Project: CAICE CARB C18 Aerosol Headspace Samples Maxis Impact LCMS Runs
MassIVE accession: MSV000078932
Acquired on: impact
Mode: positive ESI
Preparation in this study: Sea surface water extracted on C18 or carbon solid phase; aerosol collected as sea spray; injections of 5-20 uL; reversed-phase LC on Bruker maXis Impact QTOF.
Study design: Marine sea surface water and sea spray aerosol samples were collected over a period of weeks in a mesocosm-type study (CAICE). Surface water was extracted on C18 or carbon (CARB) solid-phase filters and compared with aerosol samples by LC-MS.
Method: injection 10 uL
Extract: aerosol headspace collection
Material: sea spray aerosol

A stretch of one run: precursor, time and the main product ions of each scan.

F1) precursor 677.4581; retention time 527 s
ion at 663.4449, 5672
ion at 608.4007, 3971
ion at 607.3657, 4749
ion at 551.3246, 5461
ion at 496.2708, 4964
ion at 495.2638, 5391
ion at 397.3362, 3687
ion at 390.9209, 3830
ion at 378.3299, 3617
ion at 346.9945, 3757
ion at 268.9983, 9999
ion at 251.0250, 4041
ion at 186.9944, 9498
ion at 104.9927, 4041

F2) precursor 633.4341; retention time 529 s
ion at 434.9151, 8549
ion at 427.9265, 9454
ion at 420.9332, 8000
ion at 409.0358, 9638
ion at 388.2446, 8180
ion at 368.9117, 8000
ion at 368.8621, 8000
ion at 346.8320, 7455
ion at 325.9288, 8365
ion at 304.9732, 7635
ion at 301.2204, 8909
ion at 284.8181, 9999
ion at 246.9587, 8725
ion at 244.9627, 7820

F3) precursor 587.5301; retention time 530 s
ion at 585.5403, 9999
ion at 571.0213, 5104
ion at 365.9269, 4786
ion at 346.7799, 5317
ion at 344.9779, 7127
ion at 343.2271, 5104
ion at 324.8488, 5426
ion at 262.9894, 5426
ion at 187.9861, 5213
ion at 186.9938, 5317
ion at 184.8880, 4786
ion at 181.0174, 5317
ion at 172.9830, 5426
ion at 104.9928, 5744

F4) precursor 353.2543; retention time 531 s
ion at 351.3349, 1443
ion at 294.8964, 1506
ion at 271.0867, 1538
ion at 269.0055, 3364
ion at 255.0457, 1922
ion at 237.0415, 1315
ion at 213.0209, 1378
ion at 188.0025, 1410
ion at 186.9969, 7211
ion at 184.8873, 1410
ion at 174.8976, 1378
ion at 161.1130, 1315
ion at 123.1181, 1378
ion at 104.9904, 9999

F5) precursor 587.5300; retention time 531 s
ion at 585.8904, 5476
ion at 542.3234, 4947
ion at 507.3182, 4735
ion at 470.6895, 5580
ion at 356.9706, 5160
ion at 352.8983, 8214
ion at 308.9029, 6104
ion at 294.9680, 5052
ion at 265.2964, 4735
ion at 262.9859, 9999
ion at 257.1140, 5160
ion at 174.9791, 4947
ion at 133.0872, 4631
ion at 104.9928, 5788

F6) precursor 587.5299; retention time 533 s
ion at 585.5435, 4640
ion at 570.6270, 4640
ion at 507.1795, 3528
ion at 428.2142, 3920
ion at 416.9644, 3660
ion at 378.8510, 3203
ion at 285.2778, 3203
ion at 282.9717, 3595
ion at 278.9717, 5751
ion at 271.9715, 3660
ion at 262.9847, 9999
ion at 261.1443, 3399
ion at 204.9375, 3856
ion at 184.8901, 3203

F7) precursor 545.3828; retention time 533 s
ion at 526.3366, 8276
ion at 492.6006, 8102
ion at 383.8254, 7414
ion at 380.9634, 7761
ion at 310.2010, 9658
ion at 294.7291, 8449
ion at 266.8958, 7761
ion at 247.0116, 8964
ion at 222.9766, 7761
ion at 219.0977, 8276
ion at 197.1109, 8623
ion at 189.7790, 7588
ion at 175.0870, 8797
ion at 104.9939, 9999

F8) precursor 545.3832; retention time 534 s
ion at 496.4435, 8836
ion at 467.3130, 7165
ion at 347.8396, 8164
ion at 276.1125, 7667
ion at 257.0151, 8334
ion at 219.0946, 7001
ion at 217.2089, 9666
ion at 212.9017, 9999
ion at 198.9942, 8001
ion at 186.0497, 7498
ion at 184.8933, 9666
ion at 177.1136, 7498
ion at 175.1369, 8836
ion at 128.9558, 8334

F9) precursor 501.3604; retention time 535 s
ion at 416.3308, 7795
ion at 415.2522, 7286
ion at 397.1537, 7458
ion at 293.9919, 7795
ion at 288.0114, 7286
ion at 268.9915, 6608
ion at 257.0294, 8136
ion at 253.9866, 8476
ion at 203.1278, 7286
ion at 186.9985, 7117
ion at 184.8835, 7117
ion at 172.9786, 7458
ion at 104.9908, 9999
ion at 104.9682, 9154

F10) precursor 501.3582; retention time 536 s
ion at 499.3015, 5467
ion at 457.2956, 5698
ion at 451.1798, 5000
ion at 443.0686, 5467
ion at 398.3877, 5930
ion at 360.8398, 5467
ion at 332.9306, 5814
ion at 278.9984, 5120
ion at 258.0653, 7675
ion at 186.9957, 5235
ion at 184.8880, 7911
ion at 173.0211, 5467
ion at 128.9514, 9999
ion at 105.0071, 6050

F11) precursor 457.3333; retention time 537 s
ion at 454.1203, 3877
ion at 377.2039, 3532
ion at 372.1587, 5000
ion at 293.2051, 3877
ion at 271.0442, 3532
ion at 252.8907, 3877
ion at 235.9861, 3446
ion at 211.9941, 3706
ion at 186.9944, 5600
ion at 177.1376, 3706
ion at 130.9933, 4394
ion at 126.0815, 4652
ion at 117.0559, 4049
ion at 104.9887, 9999

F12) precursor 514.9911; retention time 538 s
ion at 418.1834, 837
ion at 312.1443, 918
ion at 270.0073, 837
ion at 268.9996, 4633
ion at 266.8878, 1470
ion at 262.9760, 898
ion at 237.1514, 1020
ion at 189.0099, 1102
ion at 186.9969, 9999
ion at 184.9718, 939
ion at 184.8901, 2163
ion at 173.0065, 898
ion at 164.9240, 878
ion at 104.9922, 2754

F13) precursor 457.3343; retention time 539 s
ion at 377.3272, 5541
ion at 249.1539, 6488
ion at 226.7846, 5405
ion at 224.8810, 5676
ion at 212.0437, 7432
ion at 212.0003, 5946
ion at 186.9914, 8243
ion at 184.9744, 6891
ion at 184.8906, 9999
ion at 160.1174, 5405
ion at 150.9349, 5676
ion at 129.9903, 6758
ion at 122.1050, 6758
ion at 104.9919, 6079

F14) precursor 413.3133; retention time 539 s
ion at 376.3197, 6614
ion at 369.1191, 8139
ion at 350.0498, 7461
ion at 284.9788, 7800
ion at 264.1381, 9999
ion at 257.1107, 7970
ion at 251.0155, 6444
ion at 250.1184, 6783
ion at 198.0584, 8309
ion at 184.9014, 7292
ion at 158.9798, 7292
ion at 147.1115, 8478
ion at 145.0589, 7122
ion at 144.9272, 6614

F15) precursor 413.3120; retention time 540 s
ion at 405.3357, 7050
ion at 372.1592, 5771
ion at 371.1977, 7050
ion at 371.1591, 9999
ion at 353.0888, 5385
ion at 351.2080, 6664
ion at 338.3295, 5512
ion at 254.9948, 5898
ion at 250.1059, 5512
ion at 229.0362, 6284
ion at 227.9811, 5385
ion at 201.9249, 6410
ion at 156.8446, 5385
ion at 155.9800, 5258

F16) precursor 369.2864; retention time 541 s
ion at 309.1824, 8788
ion at 299.9272, 9305
ion at 252.9284, 9999
ion at 250.8706, 8098
ion at 238.9861, 8098
ion at 229.0392, 7926
ion at 203.0653, 7581
ion at 200.8894, 9132
ion at 186.9960, 7408
ion at 182.9004, 9132
ion at 164.0670, 7581
ion at 120.9847, 8098
ion at 118.0714, 9477
ion at 104.9886, 9477

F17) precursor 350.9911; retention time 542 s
ion at 349.1872, 1202
ion at 324.1784, 1202
ion at 293.1810, 1394
ion at 272.9232, 1093
ion at 269.1386, 1257
ion at 269.0161, 2431
ion at 261.1377, 1175
ion at 235.0304, 1120
ion at 186.9934, 9535
ion at 185.8873, 1120
ion at 184.9987, 1557
ion at 184.8911, 2951
ion at 104.9913, 9999
ion at 82.9804, 1229

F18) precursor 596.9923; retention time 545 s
ion at 595.4163, 1219
ion at 552.0732, 1440
ion at 517.3875, 1246
ion at 433.0134, 1329
ion at 371.1570, 1329
ion at 324.8417, 1191
ion at 310.3149, 1219
ion at 295.3201, 1385
ion at 269.0025, 8090
ion at 266.8906, 1938
ion at 188.0021, 1523
ion at 186.9945, 9999
ion at 184.8915, 2854
ion at 57.0576, 1551

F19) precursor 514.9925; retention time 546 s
ion at 477.9136, 937
ion at 314.9438, 937
ion at 294.2515, 1000
ion at 291.8990, 958
ion at 271.9683, 896
ion at 268.9976, 3501
ion at 266.8922, 1374
ion at 187.9983, 1875
ion at 186.9944, 9999
ion at 186.8917, 1000
ion at 185.8876, 1042
ion at 184.8891, 2771
ion at 164.9190, 958
ion at 104.9913, 5356

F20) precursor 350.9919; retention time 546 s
ion at 349.1950, 989
ion at 329.0631, 1127
ion at 327.8306, 1080
ion at 309.3331, 1011
ion at 277.1977, 1265
ion at 273.9527, 1103
ion at 268.9957, 1288
ion at 186.9968, 8412
ion at 184.9536, 1127
ion at 184.8896, 3332
ion at 142.9375, 1149
ion at 121.9602, 989
ion at 104.9917, 9999
ion at 95.0824, 1288

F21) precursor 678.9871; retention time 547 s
ion at 677.4670, 1352
ion at 664.4623, 1609
ion at 663.4385, 4614
ion at 607.3781, 2890
ion at 552.3296, 1632
ion at 551.3255, 2237
ion at 512.9149, 1609
ion at 450.8378, 1609
ion at 432.9998, 1794
ion at 372.1615, 1399
ion at 268.9989, 9999
ion at 266.8951, 1584
ion at 264.8983, 1352
ion at 186.9945, 4101

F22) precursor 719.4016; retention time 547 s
ion at 708.7265, 1954
ion at 557.7795, 1954
ion at 403.7518, 2405
ion at 392.9963, 3158
ion at 389.8055, 2143
ion at 371.2107, 1917
ion at 371.1686, 2030
ion at 367.3664, 1879
ion at 309.1373, 1879
ion at 289.8709, 1954
ion at 268.9996, 3758
ion at 228.9870, 9999
ion at 198.8149, 2105
ion at 158.9546, 1992

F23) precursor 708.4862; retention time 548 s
ion at 665.4588, 1306
ion at 664.4551, 4812
ion at 663.4534, 8539
ion at 608.4041, 3420
ion at 607.3925, 6874
ion at 553.3296, 1203
ion at 552.3258, 5444
ion at 551.3284, 8041
ion at 513.2748, 1495
ion at 496.2721, 2903
ion at 495.2657, 9999
ion at 440.2102, 1289
ion at 439.2003, 2062
ion at 269.0022, 1391

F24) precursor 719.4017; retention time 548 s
ion at 615.5856, 3263
ion at 581.0342, 3263
ion at 526.4232, 3263
ion at 514.9927, 3541
ion at 495.2710, 3263
ion at 475.2088, 4026
ion at 436.2344, 3818
ion at 371.1602, 5139
ion at 268.9966, 5484
ion at 244.9624, 3541
ion at 229.9914, 3195
ion at 228.9812, 9999
ion at 219.0976, 3473
ion at 186.9949, 3401

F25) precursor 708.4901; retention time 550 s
ion at 665.4578, 1754
ion at 664.4514, 2697
ion at 663.4538, 9999
ion at 610.4042, 1566
ion at 609.4103, 2282
ion at 608.3960, 2905
ion at 607.3875, 7529
ion at 553.3419, 1472
ion at 552.3342, 2641
ion at 551.3280, 7153
ion at 496.2654, 4377
ion at 495.2657, 9242
ion at 439.2048, 1434
ion at 383.1374, 1415

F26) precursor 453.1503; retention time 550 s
ion at 373.1673, 789
ion at 372.1667, 2106
ion at 371.1601, 9999
ion at 369.3583, 865
ion at 368.3635, 1034
ion at 365.0371, 996
ion at 312.3022, 789
ion at 269.0114, 940
ion at 259.1203, 827
ion at 258.7395, 940
ion at 186.9885, 846
ion at 182.8923, 771
ion at 146.0665, 959
ion at 104.9882, 789

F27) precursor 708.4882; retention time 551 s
ion at 664.4623, 2396
ion at 663.4487, 5468
ion at 609.3980, 1306
ion at 608.3976, 4643
ion at 607.3923, 9999
ion at 552.3330, 2727
ion at 551.3300, 6791
ion at 497.2787, 1306
ion at 496.2708, 2165
ion at 495.2656, 9799
ion at 440.2054, 1388
ion at 439.2038, 1289
ion at 439.1960, 2578
ion at 228.9837, 2264

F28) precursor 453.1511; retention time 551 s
ion at 389.1888, 1186
ion at 373.1544, 2119
ion at 372.1648, 3559
ion at 371.1616, 9999
ion at 368.3559, 1130
ion at 336.0470, 1271
ion at 312.2845, 1102
ion at 306.3321, 1214
ion at 272.0958, 1186
ion at 268.0988, 1412
ion at 266.9317, 1384
ion at 265.9315, 1158
ion at 157.1494, 1186
ion at 106.9991, 1808

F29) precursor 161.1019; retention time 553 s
ion at 148.0708, 600
ion at 147.1013, 1125
ion at 146.0815, 6723
ion at 145.0753, 9999
ion at 133.0815, 1324
ion at 132.0752, 1400
ion at 132.0592, 900
ion at 131.0601, 1300
ion at 119.0580, 1025
ion at 51.0303, 825

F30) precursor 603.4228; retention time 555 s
ion at 601.5301, 8928
ion at 601.4711, 9102
ion at 592.0053, 9464
ion at 560.0878, 9102
ion at 503.1838, 8393
ion at 374.1744, 8031
ion at 373.0674, 9283
ion at 357.1737, 8031
ion at 335.0421, 7677
ion at 277.1977, 7857
ion at 266.9121, 8566
ion at 256.9293, 8928
ion at 175.0371, 8212
ion at 105.0028, 9999

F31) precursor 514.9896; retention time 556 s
ion at 467.3005, 1164
ion at 371.9006, 1056
ion at 348.9036, 1573
ion at 306.9001, 1034
ion at 279.1478, 1207
ion at 273.0154, 1078
ion at 270.0224, 1164
ion at 268.9971, 4763
ion at 187.9963, 1078
ion at 186.9954, 9999
ion at 184.8882, 1723
ion at 177.0158, 1357
ion at 163.9907, 1337
ion at 104.9931, 6786

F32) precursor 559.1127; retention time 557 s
ion at 518.3196, 3874
ion at 426.2453, 5269
ion at 374.1021, 3874
ion at 371.1548, 6896
ion at 355.0773, 4341
ion at 330.0667, 4417
ion at 302.0595, 3874
ion at 285.0025, 5814
ion at 270.0008, 4185
ion at 268.9999, 3953
ion at 228.9829, 9999
ion at 226.0617, 7830
ion at 223.0661, 7128
ion at 128.9515, 6745

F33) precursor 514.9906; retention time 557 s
ion at 370.9042, 1135
ion at 357.2451, 1328
ion at 268.9996, 7172
ion at 267.9233, 1232
ion at 266.9348, 1498
ion at 266.8955, 2849
ion at 219.0418, 1160
ion at 186.9963, 9999
ion at 184.8875, 1111
ion at 183.9590, 1135
ion at 144.0715, 1232
ion at 128.9559, 1256
ion at 104.9909, 6572
ion at 68.9634, 1111

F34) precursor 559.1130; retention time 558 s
ion at 557.4207, 5406
ion at 557.3801, 6937
ion at 377.2154, 5201
ion at 371.1645, 9892
ion at 303.0833, 5916
ion at 301.2155, 9999
ion at 290.8738, 4795
ion at 289.0250, 5406
ion at 231.0964, 4385
ion at 228.9863, 8978
ion at 226.0396, 8159
ion at 225.0520, 4896
ion at 224.0565, 4385
ion at 160.8355, 4691

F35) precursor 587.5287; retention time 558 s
ion at 566.8093, 4673
ion at 541.2358, 5218
ion at 425.2400, 5218
ion at 408.9510, 4889
ion at 357.0646, 4673
ion at 331.2165, 4673
ion at 285.0125, 9999
ion at 283.2925, 4781
ion at 282.3030, 5651
ion at 266.8925, 4565
ion at 263.0244, 5108
ion at 211.9859, 5108
ion at 177.0528, 4673
ion at 171.9749, 4781

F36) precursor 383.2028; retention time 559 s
ion at 355.2106, 602
ion at 325.1068, 983
ion at 322.2589, 602
ion at 321.3065, 745
ion at 319.2196, 602
ion at 302.2212, 3073
ion at 301.2123, 9999
ion at 300.1924, 792
ion at 282.2728, 586
ion at 275.1584, 697
ion at 217.0742, 713
ion at 199.9941, 570
ion at 104.9901, 586
ion at 94.0053, 682

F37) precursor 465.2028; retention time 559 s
ion at 386.2874, 1283
ion at 381.3319, 978
ion at 355.0843, 1305
ion at 311.0927, 2544
ion at 303.2355, 1218
ion at 302.2168, 1717
ion at 301.2567, 1108
ion at 301.2121, 9999
ion at 301.1579, 1065
ion at 242.9478, 1130
ion at 200.9514, 1000
ion at 157.0796, 956
ion at 116.9913, 1108
ion at 104.9911, 2805

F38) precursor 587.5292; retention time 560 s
ion at 585.5807, 5632
ion at 585.5380, 6782
ion at 543.3240, 5403
ion at 503.0362, 4483
ion at 472.9917, 5286
ion at 385.2133, 6092
ion at 339.1630, 5056
ion at 339.1520, 6665
ion at 251.1428, 5056
ion at 184.8890, 5286
ion at 181.0254, 4483
ion at 129.9876, 5403
ion at 104.9887, 9999
ion at 59.9876, 5403

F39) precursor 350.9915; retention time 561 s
ion at 349.1727, 1465
ion at 271.9945, 796
ion at 268.9978, 1501
ion at 227.2013, 814
ion at 188.9991, 1067
ion at 188.0059, 886
ion at 186.9973, 9999
ion at 186.8401, 633
ion at 185.8872, 1048
ion at 184.9833, 633
ion at 184.8850, 2007
ion at 156.1739, 814
ion at 119.0676, 687
ion at 104.9918, 8373

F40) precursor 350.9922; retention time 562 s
ion at 349.1980, 1017
ion at 270.0044, 1127
ion at 269.0396, 1053
ion at 236.0292, 832
ion at 232.1712, 832
ion at 186.9949, 7968
ion at 185.9823, 795
ion at 185.8889, 1460
ion at 184.8880, 1793
ion at 182.9008, 776
ion at 139.9530, 961
ion at 105.9917, 1478
ion at 104.9912, 9999
ion at 104.9461, 739

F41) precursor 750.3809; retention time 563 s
ion at 712.3715, 4440
ion at 711.3658, 8691
ion at 710.3848, 8402
ion at 709.5366, 1629
ion at 709.3723, 9999
ion at 695.3696, 1981
ion at 669.4950, 1501
ion at 501.8330, 1598
ion at 430.8932, 1598
ion at 425.0638, 1693
ion at 405.0637, 1916
ion at 366.9662, 1756
ion at 269.0065, 2108
ion at 86.9730, 1501

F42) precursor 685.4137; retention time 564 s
ion at 683.4411, 9999
ion at 609.4009, 8870
ion at 493.2717, 7097
ion at 453.1541, 7745
ion at 421.8102, 8710
ion at 395.9222, 7261
ion at 371.1538, 6937
ion at 362.8670, 7581
ion at 296.9932, 7581
ion at 293.9969, 6937
ion at 271.9704, 8066
ion at 268.9951, 8710
ion at 228.9849, 8550
ion at 177.0871, 8550

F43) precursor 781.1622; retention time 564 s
ion at 652.0837, 7928
ion at 535.1694, 8788
ion at 475.1045, 8445
ion at 452.7859, 8270
ion at 452.3121, 8445
ion at 412.9133, 8613
ion at 357.0715, 9999
ion at 356.0685, 8445
ion at 355.0843, 8270
ion at 343.0274, 9131
ion at 297.0876, 8445
ion at 213.0526, 9131
ion at 159.1877, 8788
ion at 120.0682, 8103

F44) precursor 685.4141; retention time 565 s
ion at 610.3912, 6983
ion at 531.6464, 7669
ion at 455.2818, 6712
ion at 371.1685, 6983
ion at 355.0607, 6574
ion at 305.9913, 7399
ion at 293.9852, 9174
ion at 269.8536, 6438
ion at 263.0436, 8494
ion at 184.8906, 9999
ion at 148.9236, 6300
ion at 147.0030, 6438
ion at 140.9685, 6574
ion at 131.0145, 6574

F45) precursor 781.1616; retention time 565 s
ion at 779.5354, 3655
ion at 621.9022, 3206
ion at 453.1608, 5704
ion at 431.0757, 3655
ion at 371.0955, 4552
ion at 357.0708, 3655
ion at 356.0697, 5128
ion at 355.0692, 8590
ion at 329.9545, 3909
ion at 300.0539, 3142
ion at 288.9504, 3206
ion at 184.8906, 3269
ion at 129.0507, 4102
ion at 119.0603, 9999

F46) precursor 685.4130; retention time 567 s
ion at 683.5736, 6989
ion at 671.2245, 5304
ion at 626.5675, 6389
ion at 607.4911, 5784
ion at 603.2784, 5542
ion at 526.0626, 6268
ion at 439.1382, 5421
ion at 435.9685, 6989
ion at 379.9891, 5542
ion at 375.6912, 6147
ion at 357.1396, 5304
ion at 348.9012, 5183
ion at 266.8989, 9999
ion at 119.0783, 5663

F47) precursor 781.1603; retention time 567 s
ion at 452.8241, 5889
ion at 430.0939, 7286
ion at 429.1020, 8599
ion at 373.1016, 7286
ion at 371.1119, 5794
ion at 359.0352, 6914
ion at 357.0735, 6356
ion at 356.0694, 7570
ion at 355.0758, 6167
ion at 300.0632, 9999
ion at 242.9342, 5514
ion at 223.0615, 5889
ion at 119.0578, 7286
ion at 61.9442, 5514

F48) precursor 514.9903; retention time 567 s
ion at 430.9961, 1561
ion at 374.9015, 1329
ion at 348.8900, 1532
ion at 347.7952, 1503
ion at 269.0032, 9999
ion at 266.8928, 3034
ion at 196.0457, 1272
ion at 186.9974, 7050
ion at 185.8927, 1618
ion at 184.9609, 1589
ion at 184.8876, 6938
ion at 184.7744, 1387
ion at 128.9536, 2717
ion at 104.9900, 8495

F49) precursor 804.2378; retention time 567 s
ion at 544.1168, 2108
ion at 543.1205, 4707
ion at 542.1185, 3584
ion at 541.2055, 1710
ion at 541.1187, 9999
ion at 474.9790, 1780
ion at 469.0944, 2951
ion at 468.0998, 2342
ion at 467.1006, 7211
ion at 361.0547, 2225
ion at 360.0579, 5620
ion at 359.0562, 5878
ion at 355.0716, 1756
ion at 285.0401, 4799

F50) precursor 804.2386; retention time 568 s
ion at 543.1215, 6869
ion at 542.1269, 5043
ion at 541.1183, 9999
ion at 469.1012, 1701
ion at 468.1108, 2807
ion at 467.1853, 1277
ion at 467.1013, 8725
ion at 371.1604, 1319
ion at 361.0545, 2851
ion at 360.0591, 3510
ion at 359.0575, 9550
ion at 286.0395, 1701
ion at 285.0414, 2362
ion at 136.9971, 2107

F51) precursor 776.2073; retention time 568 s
ion at 431.0800, 2234
ion at 430.0900, 1980
ion at 429.0871, 2352
ion at 373.0924, 1861
ion at 371.1016, 4128
ion at 357.0661, 1608
ion at 356.0703, 3774
ion at 355.0681, 9999
ion at 343.0198, 1675
ion at 341.0198, 4145
ion at 299.0647, 3012
ion at 285.0112, 2199
ion at 281.0498, 3774
ion at 223.0650, 3942

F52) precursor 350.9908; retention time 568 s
ion at 306.8510, 848
ion at 268.9995, 2678
ion at 266.8955, 867
ion at 253.0422, 771
ion at 245.9436, 771
ion at 211.0198, 1252
ion at 186.9963, 6298
ion at 186.8919, 1079
ion at 184.8885, 5781
ion at 171.1022, 867
ion at 157.0696, 906
ion at 115.9674, 925
ion at 106.9971, 848
ion at 104.9920, 9999

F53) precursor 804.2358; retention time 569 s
ion at 616.1678, 1586
ion at 544.1213, 2114
ion at 543.1227, 4797
ion at 542.1238, 7074
ion at 541.1209, 9999
ion at 469.0981, 4553
ion at 468.0984, 8027
ion at 467.1016, 6176
ion at 361.0483, 1727
ion at 360.0559, 1889
ion at 359.0536, 9594
ion at 285.0363, 1769
ion at 228.9839, 2276
ion at 137.0017, 1525

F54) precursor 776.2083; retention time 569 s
ion at 429.0874, 2780
ion at 373.0877, 2257
ion at 371.0988, 3098
ion at 360.0383, 2015
ion at 359.0251, 2126
ion at 357.0714, 3171
ion at 356.0717, 3899
ion at 355.0675, 9999
ion at 299.0623, 4292
ion at 285.0091, 2462
ion at 281.0501, 2500
ion at 223.0655, 4140
ion at 186.9934, 1921
ion at 149.0436, 1903

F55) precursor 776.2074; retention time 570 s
ion at 429.0865, 3125
ion at 372.1001, 2922
ion at 371.1048, 2812
ion at 359.0303, 4204
ion at 357.0717, 4108
ion at 356.0741, 2954
ion at 355.0710, 9999
ion at 341.0157, 3235
ion at 299.0669, 2250
ion at 282.0527, 2109
ion at 281.0494, 3672
ion at 267.0021, 2359
ion at 226.0455, 1562
ion at 223.0668, 4780

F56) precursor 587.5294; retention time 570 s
ion at 585.5248, 9465
ion at 585.3851, 7891
ion at 539.5391, 7366
ion at 506.2571, 7189
ion at 502.3630, 8416
ion at 359.1229, 8416
ion at 339.9958, 7714
ion at 339.1603, 9999
ion at 282.2896, 7542
ion at 271.0179, 7189
ion at 263.1630, 7714
ion at 262.9743, 7189
ion at 176.0355, 7366
ion at 104.9887, 7366

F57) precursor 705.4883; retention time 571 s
ion at 665.4597, 693
ion at 664.4551, 2221
ion at 663.4533, 8554
ion at 662.4478, 705
ion at 608.3911, 1876
ion at 607.3893, 6440
ion at 552.3318, 2783
ion at 551.3282, 9999
ion at 496.2648, 3117
ion at 495.2692, 7861
ion at 440.2075, 1219
ion at 439.2027, 3203
ion at 227.2098, 729
ion at 184.8893, 1111

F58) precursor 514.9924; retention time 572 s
ion at 342.2549, 1116
ion at 309.9385, 1072
ion at 269.9846, 919
ion at 269.1422, 941
ion at 268.9975, 4814
ion at 268.8923, 1050
ion at 266.9803, 1356
ion at 266.8889, 1662
ion at 242.1230, 875
ion at 187.9971, 1378
ion at 186.9961, 9999
ion at 186.9080, 1138
ion at 142.9328, 1138
ion at 104.9913, 4506

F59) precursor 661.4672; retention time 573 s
ion at 659.4601, 3203
ion at 627.5381, 2818
ion at 608.3910, 2871
ion at 607.3957, 4197
ion at 565.7108, 2707
ion at 551.3274, 3865
ion at 496.2625, 2928
ion at 495.2678, 9999
ion at 375.3441, 3313
ion at 308.8833, 2542
ion at 231.0327, 2597
ion at 187.0002, 2597
ion at 135.1205, 2761
ion at 115.0889, 2871

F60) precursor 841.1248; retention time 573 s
ion at 837.6045, 5000
ion at 663.5131, 4168
ion at 515.0124, 5082
ion at 491.0657, 4666
ion at 475.9993, 4666
ion at 425.3462, 4168
ion at 415.1371, 5000
ion at 355.0598, 4168
ion at 268.9981, 9999
ion at 255.1565, 4168
ion at 223.0676, 7333
ion at 175.1196, 4082
ion at 175.0394, 4834
ion at 149.0695, 4416

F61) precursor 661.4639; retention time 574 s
ion at 623.0178, 4800
ion at 607.3875, 5102
ion at 583.0052, 4702
ion at 551.3569, 5199
ion at 551.3222, 9999
ion at 497.3031, 5502
ion at 495.2560, 8501
ion at 405.2191, 4702
ion at 357.1407, 5102
ion at 315.1515, 4902
ion at 268.9972, 8999
ion at 266.8921, 5599
ion at 145.9655, 7102
ion at 123.0010, 4600

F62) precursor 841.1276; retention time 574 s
ion at 782.1575, 3887
ion at 592.8221, 3471
ion at 476.0220, 4303
ion at 356.0803, 3401
ion at 355.0766, 5000
ion at 348.9194, 3332
ion at 331.0387, 3332
ion at 317.9111, 3471
ion at 300.0716, 4095
ion at 298.0941, 4026
ion at 269.0011, 9999
ion at 221.0887, 3540
ion at 175.1252, 7288
ion at 147.0631, 3818

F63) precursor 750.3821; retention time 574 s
ion at 713.4659, 846
ion at 713.4049, 1442
ion at 712.3843, 1369
ion at 711.3732, 5947
ion at 710.3882, 6108
ion at 709.3791, 9999
ion at 505.0313, 955
ion at 447.8441, 919
ion at 387.1983, 829
ion at 373.0206, 1027
ion at 343.1414, 919
ion at 266.8921, 1153
ion at 129.9875, 829
ion at 129.9036, 846

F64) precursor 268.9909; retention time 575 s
ion at 267.1230, 820
ion at 239.1459, 1050
ion at 222.7894, 744
ion at 203.0599, 763
ion at 190.0063, 782
ion at 187.9860, 706
ion at 186.9963, 954
ion at 184.9825, 820
ion at 184.8934, 801
ion at 168.0620, 935
ion at 145.9644, 763
ion at 140.9850, 878
ion at 106.0734, 897
ion at 104.9908, 9999

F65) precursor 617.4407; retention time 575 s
ion at 615.5820, 9999
ion at 615.4544, 1969
ion at 615.4126, 1844
ion at 590.0466, 1937
ion at 583.9135, 1594
ion at 470.9827, 1501
ion at 456.2793, 1469
ion at 380.0359, 1469
ion at 348.8937, 1469
ion at 262.8661, 1469
ion at 184.8987, 2500
ion at 130.9917, 1469
ion at 129.9847, 1656
ion at 125.9909, 1625

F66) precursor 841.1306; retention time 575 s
ion at 724.0598, 6574
ion at 581.1345, 6714
ion at 496.8556, 9287
ion at 493.7621, 7145
ion at 476.9991, 5859
ion at 470.8273, 6002
ion at 462.2584, 7145
ion at 435.0015, 6286
ion at 357.0686, 6858
ion at 268.9939, 9999
ion at 266.8904, 6430
ion at 163.0547, 7002
ion at 129.9876, 5859
ion at 104.9907, 6858

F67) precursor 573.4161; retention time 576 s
ion at 571.4127, 4424
ion at 570.8782, 6196
ion at 532.8481, 5398
ion at 413.2037, 4424
ion at 350.8203, 5398
ion at 348.8787, 5044
ion at 327.8734, 4424
ion at 266.8885, 9999
ion at 219.0648, 4424
ion at 193.9740, 4246
ion at 186.9945, 7784
ion at 184.8989, 8315
ion at 177.1109, 4069
ion at 124.0620, 4158

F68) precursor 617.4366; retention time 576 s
ion at 615.8229, 1593
ion at 615.5790, 9999
ion at 615.3698, 1346
ion at 540.0080, 2197
ion at 453.1498, 1731
ion at 349.8972, 1484
ion at 331.8969, 1511
ion at 296.0002, 1318
ion at 279.1674, 1401
ion at 243.0674, 1401
ion at 235.7843, 1484
ion at 228.9819, 1291
ion at 222.9764, 1346
ion at 184.8894, 1978

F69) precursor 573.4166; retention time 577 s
ion at 571.5151, 7103
ion at 494.1819, 7103
ion at 385.1766, 7245
ion at 292.2759, 6813
ion at 291.8817, 6956
ion at 266.8930, 9134
ion at 245.0775, 7682
ion at 244.9603, 9856
ion at 237.9082, 8551
ion at 200.0081, 6666
ion at 185.8924, 7103
ion at 184.8869, 9999
ion at 181.0280, 9562
ion at 175.0237, 6666

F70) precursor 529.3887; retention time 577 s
ion at 511.2401, 7774
ion at 510.5074, 8569
ion at 443.3235, 7454
ion at 367.1182, 7774
ion at 286.1683, 8727
ion at 282.2727, 8248
ion at 275.7425, 7932
ion at 269.0062, 7774
ion at 217.1591, 7774
ion at 203.0648, 8884
ion at 187.0038, 7454
ion at 184.8835, 9999
ion at 174.0254, 8569
ion at 161.8303, 9042

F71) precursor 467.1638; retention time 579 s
ion at 465.2245, 862
ion at 421.3649, 862
ion at 404.1783, 1102
ion at 386.1831, 1824
ion at 385.1768, 9999
ion at 328.2658, 862
ion at 306.1998, 862
ion at 217.0798, 1162
ion at 186.9985, 882
ion at 184.9859, 962
ion at 184.8881, 1022
ion at 175.2236, 962
ion at 137.0995, 942
ion at 104.9904, 1002

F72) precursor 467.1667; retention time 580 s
ion at 428.4319, 1030
ion at 403.1813, 820
ion at 387.1772, 1737
ion at 386.1792, 1527
ion at 385.1769, 9999
ion at 323.1590, 1030
ion at 316.1975, 992
ion at 301.2071, 1393
ion at 271.0046, 1088
ion at 220.9292, 1050
ion at 186.9893, 2710
ion at 184.8912, 1069
ion at 156.9874, 973
ion at 96.9510, 840

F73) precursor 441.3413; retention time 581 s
ion at 399.2768, 4582
ion at 399.1928, 3747
ion at 391.0113, 5519
ion at 383.9264, 3747
ion at 358.1592, 3852
ion at 357.1494, 7185
ion at 354.2367, 4060
ion at 280.0287, 4060
ion at 254.9788, 4270
ion at 244.9595, 4789
ion at 186.9975, 4477
ion at 184.8878, 9999
ion at 129.9899, 5414
ion at 104.9927, 4060

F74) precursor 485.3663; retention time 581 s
ion at 476.0282, 4062
ion at 399.2888, 4062
ion at 381.3086, 4375
ion at 381.2270, 4583
ion at 346.7803, 9999
ion at 321.1353, 5624
ion at 296.8973, 4062
ion at 268.9984, 4687
ion at 238.9830, 4895
ion at 213.0874, 4166
ion at 186.9921, 3854
ion at 184.8885, 4375
ion at 156.1364, 4583
ion at 154.9831, 4375

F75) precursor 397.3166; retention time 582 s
ion at 395.1202, 8142
ion at 317.1882, 7289
ion at 316.1938, 5857
ion at 314.9974, 6144
ion at 307.1017, 6003
ion at 302.2734, 5857
ion at 288.1969, 6860
ion at 264.0280, 6715
ion at 260.9479, 6573
ion at 257.1201, 6431
ion at 231.0945, 9999
ion at 184.8867, 9291
ion at 177.0499, 6573
ion at 175.0368, 7002

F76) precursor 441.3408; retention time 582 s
ion at 439.3420, 9999
ion at 373.1743, 8267
ion at 371.1602, 8651
ion at 359.2620, 8651
ion at 359.1414, 7691
ion at 357.1444, 8459
ion at 340.3659, 9999
ion at 279.9753, 8075
ion at 279.1740, 8843
ion at 268.2942, 9802
ion at 230.9057, 7883
ion at 225.1045, 8651
ion at 130.0011, 9999
ion at 112.9949, 8459

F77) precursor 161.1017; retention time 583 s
ion at 147.0945, 1135
ion at 146.0844, 3286
ion at 145.0771, 9999
ion at 144.0641, 966
ion at 134.0892, 845
ion at 132.0722, 628
ion at 131.0690, 870
ion at 120.9190, 652
ion at 119.0578, 2221
ion at 77.0172, 1256
ion at 53.9273, 1401

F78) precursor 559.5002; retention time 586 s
ion at 557.4661, 8780
ion at 557.3881, 5000
ion at 552.3958, 4876
ion at 477.3960, 5730
ion at 473.3561, 5485
ion at 395.1907, 5853
ion at 328.2121, 5974
ion at 318.9938, 6339
ion at 291.0569, 5120
ion at 236.0135, 5365
ion at 228.9911, 9999
ion at 203.0571, 5609
ion at 185.9006, 5853
ion at 129.9854, 5120

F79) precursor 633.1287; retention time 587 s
ion at 386.1884, 7671
ion at 385.1740, 9999
ion at 357.0676, 4741
ion at 356.3920, 5000
ion at 355.0752, 4827
ion at 301.0750, 4741
ion at 283.0424, 6811
ion at 227.0391, 6294
ion at 225.1076, 6208
ion at 211.9944, 4569
ion at 211.0111, 5172
ion at 186.9975, 6294
ion at 147.0560, 5688
ion at 104.9866, 5172

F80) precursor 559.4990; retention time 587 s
ion at 557.4163, 9999
ion at 557.3608, 7623
ion at 540.0331, 8471
ion at 516.2838, 8811
ion at 499.8298, 8471
ion at 404.1898, 8136
ion at 395.2379, 8304
ion at 395.1905, 8811
ion at 347.1500, 7623
ion at 291.8885, 8811
ion at 224.8570, 8984
ion at 181.1055, 8136
ion at 172.9828, 8136
ion at 148.1214, 9151

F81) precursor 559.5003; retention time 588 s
ion at 557.4376, 9999
ion at 543.7077, 6173
ion at 517.3318, 5532
ion at 431.8047, 6275
ion at 403.1877, 6064
ion at 399.1916, 5213
ion at 311.9819, 5746
ion at 304.1429, 6173
ion at 266.8918, 5851
ion at 233.1075, 5213
ion at 228.9755, 6275
ion at 227.2216, 5318
ion at 224.1505, 5213
ion at 184.8831, 5427

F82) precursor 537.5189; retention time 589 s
ion at 374.2460, 1993
ion at 299.3061, 3108
ion at 283.2798, 3884
ion at 282.3133, 2162
ion at 282.2767, 9999
ion at 281.2947, 3108
ion at 225.8714, 1858
ion at 207.8880, 1892
ion at 200.0919, 1892
ion at 187.0023, 2297
ion at 184.8911, 2398
ion at 166.0875, 2162
ion at 129.9823, 1993
ion at 122.9588, 1824

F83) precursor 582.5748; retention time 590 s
ion at 580.7111, 580
ion at 539.5354, 860
ion at 538.5377, 2946
ion at 537.5301, 2512
ion at 339.1482, 493
ion at 300.3114, 666
ion at 299.3057, 3266
ion at 297.2785, 473
ion at 283.2802, 2705
ion at 282.2792, 9999
ion at 281.2953, 3178
ion at 254.2450, 648
ion at 133.1028, 686
ion at 115.0651, 464

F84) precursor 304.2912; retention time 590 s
ion at 302.2969, 871
ion at 214.2467, 986
ion at 213.2389, 2934
ion at 212.2379, 9999
ion at 212.1734, 1445
ion at 212.1155, 986
ion at 189.0475, 963
ion at 185.8837, 1055
ion at 184.8867, 2270
ion at 130.0711, 780
ion at 116.0550, 1422
ion at 107.0071, 1193
ion at 92.0562, 871
ion at 91.0518, 917

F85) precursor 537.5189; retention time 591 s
ion at 492.9480, 1420
ion at 446.3168, 1512
ion at 419.8550, 1420
ion at 371.1633, 2500
ion at 300.3167, 1759
ion at 299.3087, 2964
ion at 291.0390, 1698
ion at 283.2889, 4353
ion at 282.2789, 9999
ion at 281.3539, 1389
ion at 281.2903, 1759
ion at 226.0627, 1389
ion at 225.1428, 1482
ion at 129.9895, 1636

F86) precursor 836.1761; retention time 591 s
ion at 563.0687, 4746
ion at 489.0500, 3122
ion at 475.0051, 5932
ion at 419.0019, 4914
ion at 416.0397, 3874
ion at 415.0387, 4480
ion at 401.9803, 4455
ion at 400.9839, 4091
ion at 372.1020, 3269
ion at 371.0976, 3027
ion at 356.0706, 4819
ion at 355.0675, 9999
ion at 223.0610, 5424
ion at 175.1214, 3171

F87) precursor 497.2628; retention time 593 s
ion at 495.4859, 2381
ion at 494.5612, 4239
ion at 452.8823, 2048
ion at 445.6789, 2096
ion at 444.2306, 2287
ion at 442.2177, 2476
ion at 441.2151, 9999
ion at 440.0586, 2048
ion at 385.1533, 4952
ion at 332.9804, 2619
ion at 309.1328, 2191
ion at 241.0374, 2619
ion at 173.1055, 2096
ion at 123.0780, 2857

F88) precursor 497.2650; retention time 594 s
ion at 495.1101, 1312
ion at 483.5282, 1704
ion at 460.2761, 1564
ion at 457.2223, 1480
ion at 444.2027, 1676
ion at 443.2218, 2011
ion at 442.2208, 3686
ion at 441.2174, 9999
ion at 385.1447, 1369
ion at 330.8613, 1397
ion at 286.2790, 1285
ion at 279.9319, 1229
ion at 185.8867, 1480
ion at 87.1027, 1229

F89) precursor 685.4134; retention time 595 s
ion at 683.4426, 265
ion at 683.2502, 640
ion at 603.2677, 244
ion at 601.2534, 296
ion at 521.2684, 1184
ion at 520.2642, 3056
ion at 519.2602, 9999
ion at 519.1293, 313
ion at 506.2429, 239
ion at 504.9909, 244
ion at 416.4886, 222
ion at 337.2617, 239
ion at 214.1597, 257
ion at 121.1115, 218

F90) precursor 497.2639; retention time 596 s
ion at 494.5625, 3066
ion at 479.2480, 3398
ion at 441.2153, 9999
ion at 413.3130, 2999
ion at 352.0464, 4332
ion at 334.8266, 3331
ion at 309.3289, 3066
ion at 302.0900, 3664
ion at 279.1306, 3264
ion at 278.0486, 2999
ion at 187.0055, 4131
ion at 185.1554, 2999
ion at 173.9832, 3731
ion at 128.9534, 3932

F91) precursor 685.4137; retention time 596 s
ion at 683.4374, 481
ion at 683.3997, 527
ion at 683.2602, 737
ion at 621.4501, 349
ion at 603.4116, 369
ion at 521.2642, 632
ion at 520.2635, 4160
ion at 519.6652, 336
ion at 519.2606, 9999
ion at 517.4452, 356
ion at 408.3071, 342
ion at 373.8851, 356
ion at 371.1677, 336
ion at 298.9908, 349
